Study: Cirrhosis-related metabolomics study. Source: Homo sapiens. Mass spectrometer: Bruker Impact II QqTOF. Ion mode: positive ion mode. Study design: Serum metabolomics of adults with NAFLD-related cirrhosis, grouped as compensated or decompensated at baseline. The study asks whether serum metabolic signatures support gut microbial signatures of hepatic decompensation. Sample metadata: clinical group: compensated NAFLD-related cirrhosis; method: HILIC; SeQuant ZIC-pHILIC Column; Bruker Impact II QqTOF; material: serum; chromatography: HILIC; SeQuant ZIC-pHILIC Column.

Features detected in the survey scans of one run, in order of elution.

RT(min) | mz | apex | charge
3.36 | 708.993 | 9.1e2 | -
3.36 | 858.096 | 8.7e2 | -
3.36 | 737.114 | 7.8e2 | -
3.36 | 839.346 | 7.2e2 | -
3.41 | 753.929 | 1.7e3 | -
3.41 | 647.273 | 1.3e3 | -
3.41 | 772.139 | 9.5e2 | -
3.41 | 759.335 | 9.4e2 | -
3.41 | 803.307 | 9.0e2 | -
3.41 | 865.100 | 8.5e2 | -
3.41 | 839.833 | 8.2e2 | -
3.41 | 832.330 | 8.1e2 | -
3.41 | 825.325 | 6.6e2 | -
3.46 | 169.096 | 1.7e3 | -
3.46 | 449.310 | 1.5e3 | -
3.46 | 752.522 | 1.2e3 | -
3.46 | 886.617 | 1.1e3 | -
3.46 | 730.115 | 1.0e3 | -
3.46 | 843.332 | 8.9e2 | -
3.46 | 130.086 | 8.9e2 | -
3.46 | 861.352 | 8.4e2 | -
3.46 | 689.990 | 8.0e2 | -
3.46 | 802.558 | 7.8e2 | -
3.46 | 843.093 | 7.7e2 | -
3.46 | 905.127 | 7.6e2 | 2
3.51 | 741.368 | 1.3e3 | -
3.51 | 695.293 | 1.1e3 | -
3.51 | 800.050 | 8.0e2 | -
3.51 | 533.324 | 7.8e2 | -
3.51 | 915.391 | 7.2e2 | -
3.55 | 178.089 | 1.3e3 | -
3.55 | 695.892 | 1.0e3 | -
3.55 | 704.692 | 1.0e3 | -
3.55 | 723.501 | 9.4e2 | 2
3.55 | 864.850 | 8.9e2 | 2
3.55 | 462.180 | 8.7e2 | -
3.55 | 853.848 | 8.3e2 | -
3.60 | 812.965 | 9.0e2 | -
3.60 | 872.602 | 8.5e2 | -
3.60 | 828.567 | 7.7e2 | -
